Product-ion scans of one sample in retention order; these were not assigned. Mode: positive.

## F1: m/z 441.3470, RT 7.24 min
95.086:763 109.102:474 121.102:528 135.117:619 149.134:601 161.134:525 177.165:520 203.181:566 229.195:583 423.362:999

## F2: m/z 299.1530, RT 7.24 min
96.081:393 121.107:470 135.086:786 158.060:999 158.068:880 161.129:717 173.133:359 231.111:333 243.197:572 281.147:521

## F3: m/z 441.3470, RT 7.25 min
95.086:928 121.102:715 135.118:901 149.133:633 163.148:628 175.148:645 177.165:604 203.181:989 229.196:859 423.363:999

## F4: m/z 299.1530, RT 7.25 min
106.070:620 107.049:420 117.078:794 135.080:514 137.129:476 158.060:459 169.099:579 181.107:999 242.191:411 270.212:420

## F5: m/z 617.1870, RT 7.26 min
149.132:246 161.135:436 177.162:231 189.165:367 203.180:237 217.194:231 217.206:300 229.194:366 423.362:999 599.393:236

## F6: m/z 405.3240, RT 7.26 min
109.100:854 119.087:607 121.101:663 133.105:524 147.120:489 159.119:999 187.154:778 199.152:570 201.165:613 255.213:625

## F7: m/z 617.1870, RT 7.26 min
161.132:517 175.153:564 203.182:999 215.181:370 217.198:512 229.195:409 257.235:600 405.353:810 423.366:969 599.382:503

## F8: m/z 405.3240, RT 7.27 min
109.104:999 121.103:788 135.121:620 159.121:846 161.131:528 201.160:806 203.177:690 213.163:486 227.181:632 229.197:771

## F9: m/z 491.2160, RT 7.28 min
84.051:471 133.109:485 136.081:405 230.070:419 263.128:345 303.160:750 320.261:603 335.154:449 350.122:757 491.221:999

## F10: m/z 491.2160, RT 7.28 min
100.114:949 221.127:898 276.172:999 279.162:809 296.250:847 351.111:645 395.255:708 414.267:708 442.810:683 475.239:949

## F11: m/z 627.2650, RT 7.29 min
146.061:138 176.107:113 243.113:168 259.108:274 279.134:999 280.137:113 349.155:333 379.166:98 396.192:150 424.187:98

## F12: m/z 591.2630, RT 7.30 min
120.081:79 146.060:895 180.138:243 203.082:999 204.089:98 208.133:263 282.117:177 293.125:70 327.139:129 384.160:74

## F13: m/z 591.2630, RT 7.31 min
118.066:64 120.082:87 146.061:792 180.137:148 203.082:999 208.134:286 239.100:54 282.112:206 339.137:113 384.162:62

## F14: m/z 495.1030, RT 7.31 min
107.050:504 115.076:523 227.114:495 253.167:504 347.116:778 347.129:772 349.122:999 405.741:570 413.367:486 454.269:635

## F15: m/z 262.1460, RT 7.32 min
120.090:194 136.114:144 191.086:349 206.080:295 232.112:185 246.111:680 246.128:698 247.120:635 247.130:215 262.146:999

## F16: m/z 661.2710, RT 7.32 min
109.102:569 170.846:595 336.180:797 375.159:797 439.241:759 515.859:721 521.227:569 603.284:764 621.400:557 644.257:999

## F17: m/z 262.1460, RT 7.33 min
107.074:137 109.106:161 190.156:137 193.109:156 222.131:157 232.110:159 233.123:171 246.117:753 246.131:211 247.124:999

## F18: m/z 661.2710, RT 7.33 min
247.140:597 351.255:608 419.180:597 513.732:758 531.831:678 538.156:999 556.890:643 603.318:896 616.380:792 644.481:597

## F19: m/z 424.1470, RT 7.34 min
93.055:229 255.224:120 279.140:142 285.162:148 299.086:371 343.095:206 343.107:152 366.134:113 380.184:999 389.295:100

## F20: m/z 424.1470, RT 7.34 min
119.085:163 210.191:148 310.294:326 325.137:178 342.259:176 343.098:551 380.186:999 381.182:163 381.208:143 406.157:156

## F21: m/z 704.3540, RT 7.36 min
233.127:243 243.111:137 243.121:132 261.125:912 329.188:388 376.188:604 377.193:141 521.246:343 589.302:231 704.364:999

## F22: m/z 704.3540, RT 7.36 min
146.061:303 233.130:377 243.111:400 243.120:272 259.109:375 261.124:999 329.189:390 376.190:869 426.253:218 521.250:218

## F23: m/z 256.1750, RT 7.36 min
184.111:397 185.119:999 186.128:271 198.128:206 199.137:626 200.146:105 212.147:92 213.152:677 214.159:150 227.160:107

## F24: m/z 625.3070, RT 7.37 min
146.060:518 198.150:113 219.115:102 247.108:999 248.113:90 282.115:89 283.130:116 383.161:73 410.172:64 428.181:256

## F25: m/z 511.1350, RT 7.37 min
149.023:51 189.058:46 207.061:111 207.071:120 229.052:78 230.052:30 265.109:999 266.112:50 453.110:36 453.123:95

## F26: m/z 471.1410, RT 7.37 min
149.024:780 189.056:999 207.064:425 247.097:122 265.109:109 297.040:848 298.044:76 355.082:847 356.089:114 413.124:100

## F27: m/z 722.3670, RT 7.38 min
116.070:156 229.097:148 247.108:360 279.137:94 392.163:200 410.172:999 411.174:294 525.239:204 526.237:109 589.300:112

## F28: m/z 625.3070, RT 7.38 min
146.060:507 198.150:93 219.114:91 247.108:999 248.111:111 282.115:118 283.129:111 383.163:99 410.174:69 428.182:227

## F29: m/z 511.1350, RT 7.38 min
149.021:47 207.070:228 229.048:315 265.108:999 265.129:47 266.110:99 271.147:40 345.130:49 453.117:115 454.119:46

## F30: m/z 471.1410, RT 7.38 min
149.024:701 189.055:999 207.065:551 207.075:110 247.100:168 297.040:921 298.042:80 355.082:757 356.083:73 356.095:87

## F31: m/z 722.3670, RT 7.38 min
116.069:148 229.100:75 247.104:84 247.113:144 279.135:102 410.172:999 411.176:149 426.244:81 525.222:105 525.242:123

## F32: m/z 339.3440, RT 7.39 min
72.081:104 322.347:999 323.352:173

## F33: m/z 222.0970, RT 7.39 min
165.070:129 166.078:70 178.066:34 191.072:57 193.092:36 206.096:169 206.108:66 207.106:999 208.103:76 208.114:52

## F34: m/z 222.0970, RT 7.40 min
165.064:53 165.077:56 166.080:82 179.090:42 180.087:31 191.074:38 194.093:35 206.098:234 207.104:999 208.107:182

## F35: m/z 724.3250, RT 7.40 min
233.130:259 243.114:273 261.125:890 349.154:386 376.188:745 378.184:219 446.209:220 521.253:143 609.272:227 724.335:999

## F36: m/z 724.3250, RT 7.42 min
233.131:402 243.112:259 261.124:999 261.134:278 349.158:575 376.188:784 406.177:184 446.209:184 609.271:272 724.333:965

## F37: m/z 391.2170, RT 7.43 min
55.057:702 100.111:596 114.096:529 131.093:621 201.200:812 248.216:999 256.737:621 266.217:855 351.208:540 378.313:895

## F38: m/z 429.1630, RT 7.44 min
120.080:180 126.053:190 138.057:999 138.067:151 144.067:286 186.079:112 255.221:143 335.139:113 358.161:129 397.158:120

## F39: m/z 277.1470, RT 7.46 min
83.054:462 109.103:512 131.092:898 135.116:680 143.086:428 201.045:999 201.057:991 208.135:479 262.162:512 263.169:579

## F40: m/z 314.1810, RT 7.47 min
98.060:46 107.049:202 135.081:999 136.082:45 136.089:36 180.138:89

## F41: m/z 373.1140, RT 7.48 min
95.095:985 114.090:803 122.105:725 213.195:643 217.088:766 232.138:862 238.098:643 258.138:917 271.148:657 287.201:999

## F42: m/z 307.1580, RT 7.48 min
109.108:374 119.087:568 137.094:302 149.118:410 155.084:273 160.121:288 179.075:352 180.151:999 231.126:460 289.200:359

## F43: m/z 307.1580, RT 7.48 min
77.041:783 91.055:488 95.091:999 133.069:568 141.079:511 149.113:829 207.145:477 213.064:511 251.157:636 290.234:500

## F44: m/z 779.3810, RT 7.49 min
274.118:131 369.218:53 393.177:50 437.187:175 538.236:54 539.230:53 556.240:843 557.245:186 660.351:50 779.385:999

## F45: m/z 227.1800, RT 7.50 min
108.083:107 130.064:112 154.075:109 184.102:109 185.130:94 195.105:120 198.098:117 198.127:117 212.104:114 213.064:999

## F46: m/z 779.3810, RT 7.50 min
274.119:208 369.218:82 393.178:60 437.182:152 538.231:84 556.240:999 557.243:246 761.389:55 762.385:54 779.388:394

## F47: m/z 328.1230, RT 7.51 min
80.976:75 95.054:95 98.985:999 141.138:87 151.150:97 203.071:106 207.074:89 266.811:68 287.165:91 288.096:70

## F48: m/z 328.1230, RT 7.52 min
98.982:364 98.988:999 147.087:184 203.069:222 228.099:165 229.058:184 253.176:226 310.358:172 311.349:437 311.362:330

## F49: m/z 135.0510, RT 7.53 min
77.041:422 79.053:47 79.058:155 91.052:84 91.057:217 93.071:41 94.045:42 107.050:999 115.052:53 120.059:78

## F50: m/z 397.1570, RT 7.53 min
110.035:999 123.042:462 209.079:349 210.088:378 211.101:218 266.213:100 354.226:83 356.194:115 357.171:631 357.197:85

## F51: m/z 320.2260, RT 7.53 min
109.103:134 124.112:719 126.101:154 159.114:132 173.131:118 196.135:999 246.041:123 278.256:165 302.184:176 320.228:417

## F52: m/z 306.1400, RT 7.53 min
95.055:24 107.051:116 135.081:999 136.085:66

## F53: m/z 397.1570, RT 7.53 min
110.036:999 123.043:362 130.082:56 209.082:169 210.090:551 211.088:76 211.098:83 291.145:77 337.231:92 357.169:393

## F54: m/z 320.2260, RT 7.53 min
121.110:137 124.116:535 152.111:125 161.140:159 163.073:234 175.088:137 190.124:132 196.133:430 196.140:999 257.140:128

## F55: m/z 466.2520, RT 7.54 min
95.088:31 140.066:34 288.216:41 307.190:85 362.290:52 367.211:234 368.221:35 406.258:999 406.283:60 407.264:235

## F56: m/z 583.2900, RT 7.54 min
227.134:285 295.186:161 324.159:161 395.209:210 447.139:167 451.248:179 475.826:216 543.135:500 543.153:999 565.400:147

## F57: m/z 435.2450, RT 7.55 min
119.065:459 177.088:494 235.107:922 239.079:655 257.194:540 260.115:574 275.198:999 321.194:701 323.155:485 417.227:896

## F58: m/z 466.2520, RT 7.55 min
185.108:40 283.124:43 307.186:38 322.181:34 349.206:46 367.212:179 368.201:43 406.258:999 407.262:147 407.278:95

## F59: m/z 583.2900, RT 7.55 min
295.780:96 297.203:86 341.171:86 409.226:111 527.254:89 536.267:102 543.146:999 554.300:82 574.298:126 575.907:122

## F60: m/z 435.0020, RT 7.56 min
159.014:609 159.129:702 161.137:596 177.095:999 208.066:847 221.088:623 295.154:781 389.230:596 392.264:715 395.189:689

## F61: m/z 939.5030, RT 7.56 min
339.095:61 419.334:64 420.350:49 437.344:999 438.344:242 595.365:224 613.375:142 614.368:51 793.443:127 794.438:67

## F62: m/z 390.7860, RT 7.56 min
88.115:214 100.112:414 101.093:166 114.086:236 114.092:999 115.093:190 166.128:184 196.167:362 266.212:208 345.262:180

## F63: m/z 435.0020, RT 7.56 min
112.119:680 177.089:999 210.120:596 266.962:611 275.142:638 293.134:652 298.198:596 375.293:708 417.215:874 417.247:888

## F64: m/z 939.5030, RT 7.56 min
287.085:60 420.340:66 437.342:999 438.340:202 438.356:66 595.356:92 595.374:117 596.381:99 613.383:107 614.367:79

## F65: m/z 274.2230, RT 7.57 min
146.102:359 147.105:292 149.123:321 174.132:999 188.152:417 203.166:327 217.188:354 231.199:339 244.204:518 260.146:384

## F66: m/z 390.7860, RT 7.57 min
100.117:211 114.093:999 115.094:132 138.122:92 167.133:131 184.170:144 196.172:360 265.231:184 283.245:101 369.335:95

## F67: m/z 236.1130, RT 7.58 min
124.082:27 180.092:40 190.072:27 205.090:27 206.099:83 220.107:95 220.123:58 221.121:999 222.125:192 231.756:26

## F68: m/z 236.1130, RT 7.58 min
105.071:31 179.090:24 193.099:24 206.098:84 220.112:175 221.121:999 222.127:105

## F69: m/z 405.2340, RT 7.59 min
119.085:77 135.119:73 160.125:68 223.133:999 268.169:76 345.272:79 365.165:95 365.184:68 387.257:132 388.259:158

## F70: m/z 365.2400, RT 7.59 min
93.070:140 107.085:285 107.094:80 135.117:371 149.132:94 153.128:79 165.128:426 167.144:999 168.145:88 329.245:105

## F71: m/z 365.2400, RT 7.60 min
79.058:77 81.070:63 93.071:177 107.087:360 135.118:438 153.129:96 165.128:235 165.135:86 167.144:999 329.250:185

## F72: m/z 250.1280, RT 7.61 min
163.068:93 199.156:76 207.107:118 208.114:999 208.128:185 209.117:99 221.120:819 234.127:583 234.137:303 235.135:578

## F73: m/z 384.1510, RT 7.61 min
91.065:999 114.088:535 119.085:605 169.070:549 221.060:605 242.085:563 243.293:647 259.101:563 313.233:647 366.208:549

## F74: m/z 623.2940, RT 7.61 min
146.059:710 205.098:162 210.149:258 210.159:133 233.092:999 234.100:194 282.112:268 323.152:115 414.159:138 414.175:144

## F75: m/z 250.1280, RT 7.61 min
107.087:74 121.068:93 207.112:123 208.115:999 209.121:139 221.115:165 221.124:525 222.133:145 234.130:437 235.136:710

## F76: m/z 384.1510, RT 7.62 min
91.064:631 114.091:999 149.135:605 163.154:644 173.139:657 195.107:605 229.195:721 259.090:762 279.127:541 333.115:567

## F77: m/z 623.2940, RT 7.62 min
146.061:689 182.153:145 203.082:176 210.150:293 233.093:999 282.117:501 357.145:154 369.149:250 396.156:119 414.164:204

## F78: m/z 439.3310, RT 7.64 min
95.086:905 119.088:735 135.118:733 149.134:925 161.133:999 175.149:668 201.163:679 215.180:825 227.181:670 421.348:747

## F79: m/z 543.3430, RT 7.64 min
320.259:768 321.263:106 338.269:605 366.264:370 391.333:158 419.329:112 437.337:999 438.341:213 465.335:140 483.345:103

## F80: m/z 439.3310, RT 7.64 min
95.087:819 107.086:856 119.087:700 139.112:683 149.133:999 175.148:712 187.150:777 201.163:744 245.192:876 421.346:706

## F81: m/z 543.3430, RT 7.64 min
320.259:715 321.264:96 338.270:558 366.263:326 391.333:147 419.328:103 437.338:999 438.344:231 465.332:120 483.345:115

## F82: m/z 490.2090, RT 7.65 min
99.049:388 100.089:371 149.054:354 158.126:456 175.110:532 375.209:582 394.225:371 432.217:447 472.327:397 490.213:999

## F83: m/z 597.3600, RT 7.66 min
105.077:533 109.101:471 135.116:693 227.183:504 245.187:817 255.221:514 259.207:612 421.347:999 439.360:445 579.364:726

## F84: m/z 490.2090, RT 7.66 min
82.034:457 155.072:493 159.017:481 175.076:518 197.044:493 232.142:469 265.105:999 432.245:698 439.540:890 449.263:854

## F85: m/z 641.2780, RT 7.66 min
229.050:999 229.072:375 230.047:59 230.058:63 259.107:51 279.134:140 355.076:45 413.115:87 414.128:52 435.105:266

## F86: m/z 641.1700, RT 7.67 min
207.066:48 229.050:999 229.071:202 230.056:62 269.099:37 363.172:40 413.121:91 413.139:103 435.106:250 436.111:40

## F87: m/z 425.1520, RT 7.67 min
96.082:241 180.122:192 238.093:192 262.185:186 281.120:356 301.163:457 307.145:158 351.142:999 397.153:253 398.159:180

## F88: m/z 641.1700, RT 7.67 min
207.064:47 229.050:999 229.069:535 230.056:85 247.098:53 269.097:48 413.124:164 435.099:105 435.120:117 436.115:100

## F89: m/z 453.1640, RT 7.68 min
119.087:434 133.110:999 159.119:422 163.149:459 173.138:441 203.146:428 231.182:441 264.105:422 393.266:472 435.330:583

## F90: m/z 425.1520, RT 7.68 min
257.067:245 281.117:999 307.147:415 307.160:489 351.144:910 352.135:283 369.158:245 385.141:358 393.155:401 394.832:349

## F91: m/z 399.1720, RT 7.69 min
207.063:96 281.138:341 282.148:29 283.116:999 284.122:146 297.133:79 327.143:451 328.146:47 343.137:462 344.141:79

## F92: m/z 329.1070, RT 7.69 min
109.109:608 124.086:339 153.069:356 188.058:808 214.169:452 233.103:547 270.193:365 288.153:999 311.212:417 315.157:556

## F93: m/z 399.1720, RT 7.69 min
207.064:72 281.137:277 282.138:26 283.116:999 284.122:101 297.133:48 327.145:353 328.148:75 343.138:564 344.147:56

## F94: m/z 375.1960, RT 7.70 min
83.024:295 107.085:471 122.115:238 135.114:261 136.081:369 165.047:256 223.133:450 275.165:238 315.194:999 316.208:263

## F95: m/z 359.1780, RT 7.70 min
68.998:32 111.008:173 129.019:999 130.021:41 139.001:148 139.008:160 157.012:61 183.065:97 185.083:138

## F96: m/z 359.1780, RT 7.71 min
68.997:54 111.007:181 111.015:93 129.019:999 130.022:70 139.003:359 157.016:84 183.067:66 185.080:108 185.088:60

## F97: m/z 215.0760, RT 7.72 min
115.056:154 128.061:526 129.070:350 141.070:999 142.074:154 143.085:144 153.072:188 154.078:864 155.083:139 169.101:190

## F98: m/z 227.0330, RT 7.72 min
80.051:42 92.051:196 93.060:49 109.011:62 118.050:33 124.022:999 125.024:37 149.015:88 149.024:71 194.087:58

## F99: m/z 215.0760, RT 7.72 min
91.055:236 115.055:263 128.062:673 129.069:212 141.070:999 141.077:369 142.077:196 153.072:353 154.079:991 169.101:229

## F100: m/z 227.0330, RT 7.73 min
80.050:69 92.050:146 109.007:28 109.014:107 118.052:69 124.022:999 125.028:58 149.018:227 150.025:78 194.083:65

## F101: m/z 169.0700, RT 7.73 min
115.054:375 127.047:76 128.061:251 128.070:137 129.068:79 141.071:570 152.064:162 153.071:999 154.078:800 155.085:150

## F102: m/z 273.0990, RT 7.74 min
134.099:554 155.088:536 172.099:536 177.159:509 197.108:654 217.100:999 232.167:573 245.122:872 256.137:813 256.145:602

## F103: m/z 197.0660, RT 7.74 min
128.062:222 141.070:360 153.070:999 154.078:526 165.070:378 178.090:348 179.084:565 181.068:511 181.075:212 182.074:664

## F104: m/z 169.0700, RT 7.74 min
91.054:73 115.054:410 128.061:241 128.068:67 129.066:99 129.073:70 141.072:665 152.058:81 153.070:999 154.078:751

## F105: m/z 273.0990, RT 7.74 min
88.074:587 131.089:463 143.083:507 160.109:916 162.095:534 174.129:999 175.135:685 191.082:561 258.124:445 258.222:702

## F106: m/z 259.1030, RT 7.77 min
91.053:264 105.069:259 129.070:285 142.083:186 143.087:852 157.103:999 157.113:187 165.074:201 171.114:165 185.135:226

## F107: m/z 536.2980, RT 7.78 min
259.110:822 291.093:478 293.172:468 321.167:999 394.300:510 402.101:468 421.176:583 455.315:468 508.254:500 519.347:551

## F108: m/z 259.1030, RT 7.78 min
91.055:270 105.069:286 128.064:165 129.074:233 141.075:174 143.085:719 143.095:143 157.103:999 171.082:148 185.133:319

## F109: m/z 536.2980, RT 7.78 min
133.068:343 231.114:362 259.107:999 296.344:424 300.123:331 348.174:447 373.176:407 406.261:290 417.698:308 431.222:314

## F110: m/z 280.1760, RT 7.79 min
190.138:86 201.049:194 202.052:999 203.055:80 210.129:115 222.126:81 236.146:206 250.163:194 264.178:121 265.188:113

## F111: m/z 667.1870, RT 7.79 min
215.091:488 215.101:164 265.105:353 265.117:245 266.122:246 453.121:999 453.146:141 543.289:106 622.349:142 651.354:183

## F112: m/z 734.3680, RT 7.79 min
116.070:102 146.061:95 233.094:110 378.150:62 396.156:999 397.164:78 438.243:88 511.222:180 601.304:59 619.316:67

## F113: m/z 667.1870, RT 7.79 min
149.024:130 215.086:146 215.096:178 265.097:167 265.110:831 305.100:220 362.123:139 453.118:999 454.133:113 470.786:203

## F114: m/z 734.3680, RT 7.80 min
116.071:103 146.061:140 233.089:72 279.138:63 396.156:999 397.161:188 438.240:77 511.220:147 601.311:79 619.312:93

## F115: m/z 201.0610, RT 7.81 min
115.054:345 127.051:212 127.058:208 128.062:999 129.069:707 142.077:255 153.072:887 154.080:358 155.084:814 155.092:454

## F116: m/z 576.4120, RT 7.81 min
89.062:698 114.055:709 174.056:951 207.148:935 261.049:999 295.135:806 345.247:935 417.079:855 429.264:693 447.287:871

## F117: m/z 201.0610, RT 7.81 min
115.053:373 127.056:211 128.064:999 129.069:698 142.078:297 153.070:770 154.075:341 155.086:988 155.098:218 156.088:294

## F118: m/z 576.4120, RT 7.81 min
203.155:409 265.136:474 278.182:999 301.230:626 345.664:975 362.242:409 496.265:469 505.343:930 535.230:698 541.314:698

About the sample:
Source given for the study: cover crops
Preparation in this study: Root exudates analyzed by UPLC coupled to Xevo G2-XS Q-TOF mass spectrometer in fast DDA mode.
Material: root exudate
Study: CoverCrop RootExudates LCMS/MS DDA
Tags: cover crops
Repository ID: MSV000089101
